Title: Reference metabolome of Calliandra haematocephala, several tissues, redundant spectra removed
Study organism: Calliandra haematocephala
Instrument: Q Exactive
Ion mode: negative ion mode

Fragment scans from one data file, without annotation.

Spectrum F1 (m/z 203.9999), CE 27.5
59.0138 (44), 61.9883 (999)

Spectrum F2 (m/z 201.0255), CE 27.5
59.0138 (999), 157.0356 (57), 201.0254 (109)

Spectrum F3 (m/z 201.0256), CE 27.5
59.0138 (999), 99.9258 (162), 128.9007 (58), 141.8682 (339), 141.9364 (180), 159.8787 (101), 163.8396 (69), 164.8361 (626), 165.8365 (74), 166.8332 (208), 201.0255 (96)

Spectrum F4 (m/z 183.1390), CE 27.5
81.0471 (11), 111.0089 (38), 124.0168 (48), 136.9881 (22), 139.0039 (36), 140.0116 (51), 168.0064 (45), 183.1390 (999)

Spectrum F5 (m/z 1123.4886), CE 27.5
78.9590 (660), 152.9958 (616), 171.0062 (166), 245.0430 (779), 253.2171 (434), 481.2569 (999), 482.2619 (53), 1123.4895 (217)

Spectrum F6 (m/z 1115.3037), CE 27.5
107.0139 (68), 123.0088 (118), 125.0245 (496), 168.0067 (83), 169.0143 (486), 211.0244 (75), 477.1754 (82), 491.1913 (106), 793.2703 (82), 927.2720 (161), 945.2823 (999), 946.2870 (182), 963.2933 (162), 1115.2930 (130)

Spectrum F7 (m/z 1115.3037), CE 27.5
107.0139 (68), 123.0088 (118), 125.0245 (496), 168.0067 (83), 169.0143 (486), 211.0244 (75), 477.1754 (82), 491.1913 (106), 793.2703 (82), 927.2720 (161), 945.2823 (999), 946.2870 (182), 963.2933 (162), 1115.2930 (130)

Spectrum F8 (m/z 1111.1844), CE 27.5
107.0139 (81), 109.0296 (69), 137.0244 (176), 151.0037 (346), 178.9986 (262), 271.0246 (49), 316.0224 (75), 317.0300 (999), 318.0330 (53), 479.0828 (55), 631.0938 (649), 632.0972 (63)

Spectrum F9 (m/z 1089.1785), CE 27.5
125.0245 (43), 151.0035 (51), 178.9986 (41), 271.0245 (218), 287.0197 (124), 316.0222 (660), 317.0290 (154), 479.0827 (140), 631.0938 (999), 632.0969 (81)

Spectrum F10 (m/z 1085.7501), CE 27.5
101.0244 (40), 197.1182 (181), 211.1332 (43), 235.0817 (56), 253.0928 (192), 277.2172 (999), 278.2208 (56), 279.2328 (379), 291.1966 (372), 309.2071 (762), 310.2106 (47)

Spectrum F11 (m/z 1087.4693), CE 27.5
78.9591 (117), 110.9854 (63), 185.0221 (47), 277.2171 (999), 278.2204 (57), 445.2358 (349), 1087.4691 (267)

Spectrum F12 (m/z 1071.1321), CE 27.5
107.0139 (73), 123.0089 (116), 125.0245 (460), 151.0037 (114), 166.9986 (52), 169.0142 (603), 178.9984 (57), 207.0298 (61), 279.0510 (59), 316.0220 (83), 317.0298 (119), 601.0836 (84), 919.1210 (999), 920.1243 (145)

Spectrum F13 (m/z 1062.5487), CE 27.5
96.9602 (348), 125.0242 (999), 156.0084 (225), 169.0141 (621), 211.1335 (248), 250.9265 (226), 410.4189 (236), 593.7769 (250), 700.0799 (212), 944.4860 (262), 999.5721 (422)

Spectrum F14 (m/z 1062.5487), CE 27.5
96.9602 (348), 125.0242 (999), 156.0084 (225), 169.0141 (621), 211.1335 (248), 250.9265 (226), 410.4189 (236), 593.7769 (250), 700.0799 (212), 944.4860 (262), 999.5721 (422)

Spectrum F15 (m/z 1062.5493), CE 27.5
80.9245 (681), 98.8991 (775), 130.0709 (956), 169.0137 (979), 291.1972 (807), 312.2708 (699), 813.6603 (865), 894.3690 (999)

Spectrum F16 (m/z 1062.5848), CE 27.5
96.3641 (550), 107.3384 (551), 123.5724 (556), 138.0091 (680), 169.0135 (739), 321.4420 (599), 341.2334 (999)

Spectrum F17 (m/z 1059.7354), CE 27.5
111.0816 (51), 197.1182 (365), 211.1336 (51), 235.0823 (82), 253.0930 (202), 253.2171 (145), 277.2172 (999), 278.2209 (51), 291.1968 (245), 309.2071 (600)

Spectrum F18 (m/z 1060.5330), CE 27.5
125.0247 (999), 149.0256 (174), 159.0898 (167), 169.0145 (474), 177.0191 (303), 229.7948 (207), 245.7242 (152), 273.2776 (155), 287.1649 (143), 293.2135 (276), 310.2078 (199)

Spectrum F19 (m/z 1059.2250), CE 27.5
178.9986 (47), 214.0270 (55), 242.0220 (44), 259.0246 (49), 270.0168 (55), 271.0245 (320), 287.0197 (201), 316.0222 (915), 317.0272 (85), 463.0881 (54), 595.1302 (999), 596.1336 (103)

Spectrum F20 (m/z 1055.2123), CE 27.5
79.9574 (123), 96.9601 (898), 110.9758 (112), 314.1158 (68), 317.0299 (77), 329.1391 (41), 394.0722 (44), 409.0961 (144), 439.1065 (999), 440.1098 (61), 615.0989 (101)

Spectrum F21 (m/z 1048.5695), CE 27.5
116.9286 (329), 121.0298 (284), 125.0241 (999), 137.0242 (686), 165.0193 (364), 209.1156 (320), 303.0499 (713), 304.0547 (675), 488.8080 (290), 997.2214 (394)

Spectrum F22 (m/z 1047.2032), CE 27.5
151.0037 (77), 169.0143 (40), 229.0504 (81), 257.0454 (62), 285.0403 (999), 286.0437 (51), 313.0564 (143), 599.1041 (133)

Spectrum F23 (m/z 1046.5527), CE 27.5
140.7152 (804), 219.5183 (813), 299.5645 (865), 335.0826 (766), 847.9512 (996), 937.9547 (999)

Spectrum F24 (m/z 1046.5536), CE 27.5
109.1502 (385), 116.9288 (999), 237.9119 (389), 291.1956 (407), 357.3100 (339), 421.3820 (352), 783.5740 (425), 827.7617 (389)

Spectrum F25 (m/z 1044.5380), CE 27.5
125.0246 (999), 137.0251 (365), 146.1464 (333), 167.0351 (357), 262.0278 (323), 289.1815 (422), 293.2121 (639), 309.2054 (371), 327.2166 (719), 397.1326 (546)

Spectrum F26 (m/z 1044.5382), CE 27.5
176.8810 (807), 277.2181 (689), 397.1330 (874), 520.5590 (805), 864.8539 (999)

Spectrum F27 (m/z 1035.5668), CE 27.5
89.0247 (49), 101.0245 (60), 171.1026 (43), 277.2177 (158), 341.2332 (999), 342.2377 (58), 397.1345 (331), 415.1451 (99), 675.3608 (64), 721.3707 (107), 739.3742 (91), 999.5957 (64), 1035.5674 (391)

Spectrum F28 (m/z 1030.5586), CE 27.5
79.9576 (263), 99.9255 (209), 116.9288 (999), 194.9451 (173), 277.2191 (226), 310.2105 (240), 358.7411 (186), 715.1273 (167)

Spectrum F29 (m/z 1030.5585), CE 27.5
116.9287 (999), 133.8738 (394), 277.2144 (466), 278.2177 (482), 309.2071 (567), 312.0258 (449), 417.7625 (459), 479.2748 (443), 853.9857 (480)

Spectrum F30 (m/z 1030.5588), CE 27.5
116.9287 (715), 121.0294 (999), 125.0241 (566), 209.0467 (530), 211.7784 (398), 293.2124 (809), 378.1778 (553), 637.1329 (467)

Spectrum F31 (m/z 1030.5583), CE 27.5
77.0656 (817), 112.9020 (684), 200.1714 (996), 338.4182 (999), 381.0950 (838), 793.1395 (898)

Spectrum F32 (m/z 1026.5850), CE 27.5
71.0139 (255), 72.0862 (133), 116.9286 (161), 277.2165 (716), 291.1968 (480), 309.2060 (999), 327.2198 (146), 397.1342 (522), 415.1488 (151), 464.2538 (160), 558.1437 (153), 583.0182 (141), 689.3309 (174), 707.3545 (175)

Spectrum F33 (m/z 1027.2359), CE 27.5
243.0296 (62), 255.0297 (190), 271.0247 (434), 300.0273 (827), 301.0336 (87), 579.1353 (999), 580.1385 (88)

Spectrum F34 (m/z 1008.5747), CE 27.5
96.9605 (999), 121.1083 (748), 266.7798 (832), 625.5001 (844), 629.3671 (773)

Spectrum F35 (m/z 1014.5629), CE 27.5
152.9209 (794), 259.7546 (942), 316.2106 (999), 926.7460 (850)

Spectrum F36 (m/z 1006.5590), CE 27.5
104.1417 (999), 284.9070 (862), 364.6507 (916), 493.9614 (937)

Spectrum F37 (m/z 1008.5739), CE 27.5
69.9579 (999), 85.9664 (278), 279.8687 (239), 411.9781 (241), 449.0253 (251), 649.4816 (276), 654.6098 (285), 695.2239 (247), 887.4969 (311)

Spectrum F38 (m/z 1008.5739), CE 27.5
107.8984 (702), 156.1119 (999), 229.9402 (670), 307.8997 (791), 679.5685 (811)

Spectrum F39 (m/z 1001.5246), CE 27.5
71.0138 (305), 134.8270 (186), 209.1187 (248), 277.2168 (719), 289.1814 (319), 307.1909 (770), 339.1998 (250), 397.1353 (999), 415.1433 (218), 607.2676 (203), 705.3254 (195), 867.4864 (323), 965.5430 (258), 1001.5255 (730)

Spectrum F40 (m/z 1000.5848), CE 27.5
195.9037 (911), 290.6998 (965), 301.2965 (999), 365.1657 (975), 424.7876 (962), 717.2689 (973)
